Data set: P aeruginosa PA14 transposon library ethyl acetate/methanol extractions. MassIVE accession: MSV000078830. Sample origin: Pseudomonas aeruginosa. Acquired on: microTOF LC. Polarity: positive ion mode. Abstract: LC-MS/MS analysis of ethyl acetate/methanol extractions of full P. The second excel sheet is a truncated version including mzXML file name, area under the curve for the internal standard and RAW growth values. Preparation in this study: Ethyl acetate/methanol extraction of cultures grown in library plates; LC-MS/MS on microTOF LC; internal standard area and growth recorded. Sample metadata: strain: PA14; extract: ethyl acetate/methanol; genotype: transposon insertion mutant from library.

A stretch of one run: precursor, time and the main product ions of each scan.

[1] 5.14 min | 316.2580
90.0179=22.2 / 117.0567=23.5 / 146.0815=18.5 / 147.0716=30.2 / 154.0294=15.4
159.0677=88.9 / 160.0790=26.5 / 162.0537=14.2 / 172.0824=54.3 / 173.0715=12.3
174.0624=12.3 / 175.0652=78.4 / 176.0678=19.8 / 186.0935=19.8 / 189.0814=14.2
190.0907=12.3 / 200.1240=13.0 / 202.0945=16.7 / 203.0199=17.3 / 214.1300=40.1
221.0689=21.0 / 227.0397=13.0 / 260.0686=18.5 / 298.2366=13.6 / 314.2171=100.0

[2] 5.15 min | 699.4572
169.0551=11.6 / 171.1399=8.4 / 185.0103=11.6 / 203.0289=10.2 / 211.0630=17.8
211.1331=72.5 / 237.0321=11.1 / 238.1522=8.4 / 239.0876=13.8 / 260.8298=10.2
263.0478=9.3 / 312.1214=11.1 / 315.1071=69.8 / 316.1093=9.3 / 331.1413=12.0
333.1186=18.7 / 356.8502=8.9 / 357.1978=13.8 / 400.9911=15.1 / 407.2885=100.0
408.2783=22.2 / 408.6862=12.0 / 409.1789=5.8 / 409.2884=36.0 / 431.0976=12.9
437.2337=8.9 / 443.7890=18.2 / 495.3311=9.3 / 503.2527=68.9 / 529.3179=8.9
537.2352=7.1 / 553.3370=24.4 / 554.3378=8.4 / 658.6226=16.9

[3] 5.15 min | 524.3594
99.0445=8.8 / 109.0274=11.6 / 153.1367=25.1 / 159.0775=12.0 / 169.0533=8.0
171.1438=10.0 / 187.0621=9.2 / 211.1353=100.0 / 241.1123=12.4 / 278.2091=14.7
299.1470=14.3 / 313.1444=13.9 / 315.1920=7.6 / 340.1800=12.0 / 357.1883=53.8
358.2001=13.5 / 381.2654=65.7 / 382.2534=14.3 / 392.1817=9.6 / 392.3459=8.0
415.2424=10.4

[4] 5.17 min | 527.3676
169.0528=6.1 / 187.0602=9.6 / 191.0228=5.9 / 193.1253=5.0 / 199.0878=4.9
211.1350=100.0 / 212.1367=5.7 / 239.1066=4.2 / 240.1130=4.3 / 245.0292=4.3
250.1925=4.6 / 263.0574=2.6 / 301.1490=3.9 / 305.1331=3.0 / 311.1191=3.0
326.1140=2.8 / 349.9354=3.1 / 356.2234=2.6 / 357.1954=66.4 / 358.2105=4.3
359.1995=7.0 / 381.2619=65.3 / 382.2689=17.7 / 383.2643=3.0 / 385.2186=3.0
415.2313=4.0 / 467.3497=3.2

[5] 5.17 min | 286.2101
83.0002=22.2 / 91.9204=12.4 / 146.0601=29.4 / 174.0581=22.2 / 175.0695=100.0
176.0691=13.7 / 181.0003=19.6 / 186.0610=57.5 / 188.0776=50.4 / 189.0836=25.5
201.0804=13.1 / 202.0922=18.3 / 214.0828=30.1

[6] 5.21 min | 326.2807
85.0274=2.8 / 94.0718=3.2 / 132.0888=3.3 / 146.0658=3.1 / 156.0847=3.3
159.0724=23.6 / 160.0758=12.7 / 162.0576=2.0 / 168.0885=3.4 / 172.0798=73.1
173.0798=13.3 / 174.0914=2.6 / 183.0683=9.8 / 184.0785=30.0 / 185.0878=16.0
186.0995=13.2 / 187.1023=4.8 / 188.0744=4.7 / 190.0828=2.4 / 196.0904=3.3
197.0874=2.0 / 198.0950=25.5 / 199.1039=10.2 / 200.1054=7.1 / 209.1317=2.5
210.1006=6.1 / 212.1196=2.2 / 213.1171=4.0 / 214.1268=3.3 / 224.1116=4.0
226.1257=4.4 / 227.1371=2.3 / 241.1415=2.3 / 298.8748=3.0 / 324.2373=100.0

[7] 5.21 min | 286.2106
146.0658=29.2 / 147.0732=11.9 / 162.0576=8.7 / 172.0747=17.4 / 175.0670=53.4
186.0603=100.0 / 187.0617=16.9 / 188.0763=21.0 / 189.0635=9.6 / 200.0695=16.0
201.0805=11.0 / 202.0941=13.2 / 208.1097=16.4 / 248.1502=12.8 / 254.0894=11.0
265.1614=11.0 / 271.1938=14.2

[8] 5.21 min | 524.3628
97.1065=7.9 / 127.0106=10.0 / 135.1242=8.4 / 153.1298=34.7 / 167.0780=13.0
169.0447=15.9 / 171.1432=37.6 / 183.0040=11.7 / 185.0186=9.6 / 203.1050=12.5
209.0948=11.3 / 211.1344=52.3 / 220.0272=13.8 / 221.1159=8.8 / 245.0273=7.9
245.1071=8.8 / 263.1232=22.2 / 265.1064=10.0 / 269.1194=8.4 / 287.1137=18.0
289.1370=11.3 / 299.1284=7.9 / 301.1492=10.9 / 302.1456=9.2 / 317.1325=10.9
347.1322=13.0 / 357.1943=96.6 / 358.1873=8.8 / 381.2668=100.0 / 382.2596=11.7
409.1815=10.0 / 492.7799=9.6 / 512.7886=21.3

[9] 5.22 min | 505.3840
69.0779=3.1 / 83.0899=3.2 / 85.1097=2.3 / 97.0718=3.4 / 107.0925=2.5
109.1052=3.0 / 111.1201=8.4 / 135.1225=26.8 / 136.1267=4.7 / 153.1321=100.0
154.1349=12.8 / 171.1428=65.1 / 172.1470=6.4 / 189.1496=2.5 / 299.1835=2.1
418.1201=3.6

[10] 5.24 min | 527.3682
86.0354=2.0 / 159.0049=4.4 / 169.0573=2.8 / 170.0489=2.9 / 174.0200=2.3
187.0627=4.6 / 203.0285=2.9 / 211.1355=71.6 / 212.1421=8.5 / 229.1458=3.3
245.0372=2.4 / 251.1009=2.4 / 259.1233=2.2 / 263.1183=4.3 / 281.1613=2.0
287.1029=2.6 / 317.1295=4.1 / 329.1255=4.4 / 357.1931=60.0 / 357.7145=2.4
358.1993=22.1 / 359.2003=6.4 / 373.0685=2.2 / 381.2654=100.0 / 382.2675=17.0
383.2814=2.9 / 391.1631=2.1 / 433.2605=2.4 / 482.5887=2.2

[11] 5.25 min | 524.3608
71.0495=4.7 / 85.0355=11.3 / 97.0662=5.7 / 153.1329=10.9 / 154.1398=6.7
169.0447=5.1 / 171.1404=20.9 / 181.1634=5.9 / 183.0040=5.4 / 185.0186=5.6
187.0792=4.5 / 189.1708=4.9 / 205.0407=6.4 / 211.1374=55.0 / 217.1905=4.9
221.0401=4.4 / 221.1101=4.4 / 239.1462=5.4 / 245.0372=6.1 / 245.1145=9.8
263.0491=6.1 / 264.0511=5.1 / 281.1654=4.9 / 284.1620=5.9 / 285.1729=5.6
292.6812=6.7 / 295.1290=4.5 / 305.1255=7.4 / 332.1506=4.4 / 357.1918=100.0
358.1922=5.6 / 381.2650=90.4 / 382.2596=5.4 / 409.1623=5.4 / 433.2434=4.4
522.3594=4.5

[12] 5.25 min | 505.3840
71.0552=3.8 / 83.0881=2.8 / 95.9480=2.2 / 97.0688=10.6 / 98.0761=2.2
107.0918=6.9 / 111.1215=6.5 / 115.0851=4.1 / 129.1069=2.1 / 135.1214=43.6
136.1247=5.6 / 153.1322=100.0 / 154.1322=9.9 / 171.1433=50.8 / 172.1460=4.8

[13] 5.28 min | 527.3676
168.8379=5.4 / 169.0557=9.0 / 183.1043=7.6 / 187.0644=8.5 / 189.0550=5.8
193.1258=4.3 / 211.1334=75.3 / 212.1520=6.5 / 221.0405=4.3 / 230.1447=4.3
245.1102=6.8 / 252.1631=3.4 / 269.1215=2.3 / 288.2061=5.6 / 299.1840=4.3
313.3500=4.9 / 317.1187=4.1 / 319.1537=3.4 / 357.1972=87.5 / 358.2032=15.3
359.1900=4.7 / 379.0270=3.6 / 381.2639=100.0 / 382.2637=12.8 / 399.2570=4.1
412.1986=5.4 / 433.2442=3.4 / 481.5540=6.7 / 490.5900=4.3

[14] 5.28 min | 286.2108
144.0853=15.0 / 146.0661=33.7 / 147.0724=29.5 / 162.0660=19.2 / 170.0742=10.4
174.0586=17.6 / 175.0696=58.0 / 176.0714=11.9 / 184.0905=16.6 / 186.0577=100.0
187.0677=8.8 / 188.0723=33.1 / 189.0813=16.1 / 192.0731=13.5 / 200.0788=20.2
201.0809=12.4 / 202.0945=35.2 / 213.0866=10.9

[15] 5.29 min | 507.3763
69.0761=6.2 / 79.0591=10.6 / 83.0875=8.3 / 97.0690=8.3 / 107.0927=14.2
109.1073=7.0 / 111.1248=15.2 / 115.1269=7.0 / 135.1207=26.4 / 153.1307=100.0
154.1322=7.5 / 171.1386=31.8 / 215.1853=9.0 / 252.0922=5.9 / 372.1832=4.9
502.4210=4.9

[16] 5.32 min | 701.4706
153.0656=14.4 / 169.0531=9.7 / 186.0955=12.3 / 187.0620=15.4 / 213.1609=10.3
229.0820=10.3 / 305.1337=14.9 / 313.0453=9.7 / 315.1135=100.0 / 315.3890=7.2
317.1071=17.4 / 333.1124=9.7 / 334.1288=30.3 / 357.1829=23.6 / 385.2319=12.3
391.2857=17.4 / 401.1695=14.9 / 409.3029=97.0 / 410.2975=46.7 / 411.2980=14.9
464.1317=10.8 / 496.1539=10.8 / 503.2458=24.6 / 504.2475=20.5 / 519.2470=12.3
531.2803=25.6 / 555.3574=46.7 / 556.3505=10.8 / 568.9079=10.8 / 569.8510=34.4

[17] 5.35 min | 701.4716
84.0896=3.9 / 86.0294=4.5 / 101.0653=4.6 / 129.0661=4.7 / 159.0129=4.3
169.0541=8.0 / 184.0056=3.3 / 187.0355=3.9 / 211.1339=21.2 / 239.1605=6.8
245.1070=3.5 / 257.1057=4.2 / 274.1408=3.5 / 287.1244=3.8 / 315.1093=86.9
316.1160=8.0 / 317.1246=4.9 / 333.1111=12.2 / 344.7442=5.0 / 357.1866=5.8
359.1892=3.8 / 373.1422=3.2 / 385.2282=10.7 / 391.1369=4.1 / 409.2925=100.0
410.3034=21.7 / 475.2930=3.9 / 503.2492=21.2 / 507.0741=7.0 / 513.2793=4.3
531.2828=9.7 / 532.2744=3.8 / 537.8860=4.2 / 555.3602=36.8 / 556.3537=9.5
659.0792=3.7

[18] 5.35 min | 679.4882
83.0866=9.6 / 87.0433=3.4 / 93.0729=8.1 / 97.1013=5.6 / 107.0925=6.6
111.0561=5.6 / 111.1218=11.0 / 115.0856=3.4 / 117.0633=3.4 / 121.0400=3.4
121.1001=4.6 / 129.0602=13.2 / 135.1185=28.2 / 139.1172=5.7 / 153.0596=13.3
153.1315=80.9 / 154.1327=8.7 / 157.0540=5.7 / 163.1536=64.7 / 164.1604=8.2
171.0726=13.8 / 171.1426=73.3 / 172.1520=6.7 / 181.1647=61.4 / 182.1689=8.9
189.1534=5.6 / 199.1744=100.0 / 200.1772=18.1 / 201.0825=6.7 / 217.1904=8.1
221.0851=5.1 / 239.0952=20.9 / 240.1033=7.3 / 257.1024=6.5 / 275.1218=12.5
293.1310=17.7

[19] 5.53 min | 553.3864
105.0053=5.2 / 137.1396=4.0 / 145.0584=4.8 / 151.0534=5.0 / 159.0049=5.0
169.0447=10.6 / 185.0187=4.0 / 187.0630=11.6 / 193.1255=10.6 / 211.1352=65.3
227.0988=6.9 / 229.1494=5.2 / 239.1676=3.7 / 241.1416=3.9 / 270.1976=4.4
329.1371=4.0 / 357.1998=62.0 / 358.1909=6.7 / 359.1894=4.8 / 383.2200=4.0
385.2308=4.0 / 389.2831=4.4 / 407.2781=100.0 / 408.2908=16.0 / 409.2990=13.9
410.3107=7.1 / 474.9876=5.2 / 497.2899=4.2 / 524.2989=4.4

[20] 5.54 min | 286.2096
119.0788=35.9 / 147.0726=60.3 / 149.0156=44.9 / 158.0659=25.6 / 160.0757=48.7
174.0537=28.2 / 175.0715=100.0 / 185.0943=18.0 / 186.0669=30.8 / 187.0648=33.3
187.7908=16.7 / 188.0757=55.1 / 189.0810=41.0 / 198.0999=24.4 / 200.0818=37.2
201.0715=38.5 / 269.3286=50.0 / 284.2050=32.1 / 284.3448=42.3

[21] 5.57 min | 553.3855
169.0490=4.2 / 211.1340=100.0 / 212.1383=5.4 / 213.1328=10.2 / 245.1172=7.6
302.1457=11.0 / 352.3007=7.1 / 357.1955=79.4 / 358.2007=21.2 / 383.1202=6.2
383.2087=11.6 / 407.2841=57.3 / 408.2807=13.8 / 409.2924=19.2 / 410.2979=8.2
423.2072=5.7

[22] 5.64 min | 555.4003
113.0636=10.7 / 169.0445=10.1 / 187.0702=9.1 / 211.1311=46.3 / 212.1488=9.7
229.1490=9.1 / 239.1610=29.5 / 311.2539=7.7 / 342.1569=12.4 / 357.1860=52.3
358.1899=26.2 / 359.2010=8.7 / 385.2169=16.4 / 386.2200=8.1 / 391.2920=6.4
407.2686=7.0 / 408.2597=8.1 / 409.2957=100.0 / 410.3056=10.1 / 452.3011=8.1
466.2615=9.7 / 553.3445=7.7

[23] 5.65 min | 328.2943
159.0689=70.9 / 160.0969=16.6 / 162.0006=13.9 / 167.0778=14.6 / 172.0807=65.6
181.0602=33.8 / 184.0746=19.9 / 185.0844=49.0 / 186.0967=17.9 / 212.1472=27.8
253.0842=14.6 / 326.2522=100.0

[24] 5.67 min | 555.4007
107.0858=12.3 / 123.1258=8.2 / 155.1463=11.0 / 163.1547=7.6 / 169.0561=21.4
174.1376=8.5 / 187.0567=8.2 / 203.0284=8.5 / 211.1338=84.2 / 225.1528=6.3
239.1568=8.2 / 240.1723=6.6 / 291.1780=9.5 / 298.9628=11.0 / 313.0898=7.3
351.1646=9.5 / 351.2602=6.6 / 357.1928=100.0 / 358.2063=6.3 / 385.2231=20.5
386.2193=12.0 / 388.1014=10.7 / 407.2647=6.0 / 409.2943=59.6 / 410.3020=45.7
411.2847=6.6 / 413.2205=7.6 / 466.2892=10.7 / 497.2894=6.3 / 552.3809=6.6
553.2951=6.9 / 553.4000=11.0

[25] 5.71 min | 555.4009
67.9733=10.5 / 153.1284=5.9 / 188.0655=7.1 / 211.1386=100.0 / 239.1687=24.4
258.1492=11.1 / 313.1010=6.5 / 357.1893=47.2 / 358.1970=10.8 / 385.2201=27.8
386.2245=18.5 / 409.2933=75.3 / 410.2970=18.8 / 411.2248=9.0

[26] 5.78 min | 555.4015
153.1367=2.4 / 169.0507=20.9 / 177.0097=2.3 / 182.1689=4.3 / 183.0043=2.9
187.0597=12.5 / 203.0925=3.6 / 205.0045=3.0 / 211.0444=3.5 / 211.1367=70.9
212.1430=2.7 / 213.1424=3.7 / 221.1637=3.2 / 229.1497=3.2 / 238.1226=3.5
239.1657=35.8 / 240.1741=2.6 / 280.1794=2.2 / 283.1533=3.1 / 308.2036=2.3
330.1445=4.1 / 339.1588=2.9 / 342.1461=2.2 / 345.1592=3.6 / 357.0308=2.5
357.1922=62.4 / 358.1944=12.3 / 359.3228=2.6 / 385.2253=21.6 / 386.2211=7.4
387.2216=3.0 / 391.2825=5.0 / 409.2947=100.0 / 410.2878=25.1 / 419.8072=3.9
552.8468=2.3

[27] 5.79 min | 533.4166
69.0761=2.7 / 95.0885=2.9 / 96.0918=3.6 / 97.0693=10.8 / 99.0571=2.8
101.0655=7.9 / 107.0882=7.0 / 110.1082=2.5 / 111.1140=7.2 / 115.0790=10.1
121.1116=3.0 / 125.0930=2.8 / 135.1208=20.0 / 139.1136=3.9 / 153.1320=50.5
154.1347=7.5 / 162.0335=3.7 / 163.1531=63.8 / 164.1563=9.2 / 171.1408=8.8
181.1642=100.0 / 182.1706=12.8 / 189.1646=2.3 / 199.1727=30.6 / 217.1909=2.6
251.1721=2.5 / 303.2662=4.8 / 309.6712=4.1 / 337.1067=3.3 / 394.3558=4.7

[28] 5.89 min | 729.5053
187.0622=16.9 / 240.1830=17.9 / 284.9153=15.8 / 315.1096=77.2 / 316.1192=19.0
318.1299=18.5 / 327.3709=10.3 / 333.1280=12.0 / 437.3244=51.1 / 439.3290=10.9
531.2699=14.1 / 532.2993=10.9 / 533.2998=12.5 / 583.4045=23.9 / 584.4011=16.9
615.4016=10.9 / 685.4495=100.0 / 686.4409=42.9 / 686.7518=7.6 / 687.4455=33.1
688.4471=13.0 / 703.4631=12.0 / 726.4822=10.9

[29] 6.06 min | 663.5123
143.0233=5.8 / 210.9419=5.5 / 251.0458=6.6 / 325.0671=6.6 / 327.0849=22.1
383.1529=30.7 / 384.1451=17.1 / 385.1506=7.5 / 399.1665=8.0 / 405.2257=9.7
439.2083=53.6 / 440.2003=24.3 / 443.1968=8.0 / 495.2681=100.0 / 495.6983=6.6
496.2722=44.2 / 497.2693=7.2 / 521.1792=5.2 / 525.4077=5.2 / 544.7963=9.1
551.3298=56.1 / 552.3331=7.7 / 553.3472=9.9 / 561.4056=5.5 / 607.3938=39.2
608.3992=10.5 / 609.4365=5.5 / 660.3062=9.7 / 661.3270=5.5

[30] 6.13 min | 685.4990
354.2885=52.9 / 368.3548=41.2 / 397.2454=100.0 / 497.2541=37.3

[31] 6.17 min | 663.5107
231.9659=6.9 / 251.0506=10.6 / 307.1187=6.1 / 309.9178=6.1 / 327.0788=4.2
328.0742=12.2 / 363.1629=7.7 / 383.1483=74.3 / 384.1581=21.5 / 385.1692=6.1
439.2026=47.8 / 440.2051=15.4 / 441.1791=10.1 / 449.2975=7.4 / 495.2708=95.8
496.2736=37.4 / 497.2720=7.7 / 551.3307=100.0 / 552.0161=5.8 / 552.3383=40.6
607.3978=25.2 / 608.3950=6.1 / 660.2991=6.4 / 660.4388=7.2

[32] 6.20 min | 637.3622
107.0532=2.0 / 133.1093=3.4 / 147.1224=11.9 / 148.1273=2.7 / 161.1390=3.2
175.0265=4.0 / 189.1718=6.1 / 191.0235=2.3 / 197.1237=3.6 / 227.0492=4.7
239.0530=11.4 / 257.0656=3.9 / 261.0036=4.9 / 283.1107=2.6 / 295.1297=2.6
307.1082=2.1 / 337.0292=52.2 / 338.0352=12.8 / 339.0173=2.4 / 355.7556=2.9
393.0935=42.1 / 394.0953=5.1 / 449.1497=3.4 / 450.1499=2.4 / 469.1197=12.6
498.0163=5.2 / 525.1848=42.4 / 526.1894=10.3 / 542.1685=4.3 / 578.5732=2.1
581.2468=100.0 / 582.2518=34.9 / 583.2507=3.8 / 586.0486=3.3 / 622.2833=2.7
633.5117=3.1

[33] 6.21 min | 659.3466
283.2716=24.0 / 313.0909=27.8 / 339.0408=29.1 / 383.1560=86.1 / 384.1323=40.5
393.0914=26.6 / 439.2141=50.6 / 495.2844=48.1 / 551.3276=100.0 / 552.3228=25.3
560.8342=25.3 / 587.3764=46.8 / 607.4119=51.9

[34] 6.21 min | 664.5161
147.1235=10.5 / 226.9648=6.8 / 327.0767=30.7 / 329.0801=7.4 / 363.2000=9.1
383.1427=44.0 / 384.1479=4.8 / 386.1714=6.0 / 439.2081=81.2 / 440.2175=21.6
495.2716=85.5 / 496.2725=30.7 / 551.3290=100.0 / 552.3314=32.7 / 553.3351=5.7
607.3978=30.4 / 608.3930=17.3 / 609.3820=9.9 / 659.3102=6.2 / 660.2853=9.7
661.3011=4.5

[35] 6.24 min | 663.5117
147.1231=6.6 / 246.8365=4.7 / 251.0504=4.7 / 307.1242=10.6 / 327.0739=8.7
344.1883=5.0 / 382.3095=5.7 / 383.1418=50.0 / 384.1492=9.7 / 439.2016=76.2
440.1938=15.3 / 494.8763=4.5 / 495.2678=100.0 / 496.2767=25.5 / 551.3283=88.7
552.3340=43.6 / 607.3889=26.9 / 608.4015=19.3 / 616.9347=10.6

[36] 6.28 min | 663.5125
226.9638=5.9 / 251.0508=13.2 / 287.2104=4.4 / 301.2126=7.2 / 307.1216=5.9
327.0782=9.6 / 328.0829=7.5 / 363.1685=5.9 / 370.7567=4.2 / 383.1398=28.7
384.1610=18.4 / 439.2061=65.6 / 440.2172=14.7 / 441.2074=9.0 / 495.2673=89.5
495.4994=5.3 / 496.2740=27.4 / 497.2645=4.8 / 551.3306=100.0 / 552.3311=34.9
553.3607=3.7 / 579.3375=4.2 / 607.3899=32.2 / 608.3958=24.8 / 608.7441=4.8
609.3998=5.3

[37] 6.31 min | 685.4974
213.1328=70.6 / 383.1451=82.4 / 401.2841=88.2 / 427.2674=55.9 / 440.2102=79.4
496.2670=58.8 / 577.5145=100.0 / 681.5276=38.2

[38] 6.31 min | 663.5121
143.0236=5.4 / 251.0707=5.8 / 289.2021=7.1 / 307.1074=4.7 / 327.0944=8.6
328.0799=5.8 / 363.1870=10.3 / 364.1838=5.4 / 383.1397=46.2 / 384.1467=14.2
406.2151=4.1 / 439.2079=64.3 / 439.7619=4.1 / 440.2104=30.8 / 441.2094=5.8
495.2687=100.0 / 496.2678=52.1 / 497.2710=12.3 / 498.2997=4.1 / 551.3318=92.0
552.3350=32.0 / 553.3259=9.9 / 607.3892=36.1 / 608.4044=21.7 / 661.4588=4.5

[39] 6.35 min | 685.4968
173.0797=52.4 / 244.1701=85.7 / 249.1052=57.2 / 354.3016=80.9 / 439.1946=61.9
441.2061=47.6 / 553.3484=42.9 / 607.3782=52.4 / 609.4120=38.1 / 652.0784=100.0

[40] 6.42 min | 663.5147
251.0537=3.1 / 286.1747=3.0 / 307.1183=7.5 / 311.2992=2.3 / 327.0808=9.1
328.0771=5.7 / 334.0118=2.4 / 363.1742=3.8 / 383.1471=34.6 / 384.1509=10.4
385.1393=2.4 / 439.2114=49.1 / 440.2091=27.6 / 441.2053=2.2 / 495.2685=100.0
496.2736=26.6 / 497.2736=4.9 / 551.3303=51.2 / 552.3351=20.9 / 552.7857=2.1
607.3926=18.4 / 608.4020=7.1 / 609.4033=4.3 / 661.5107=5.3
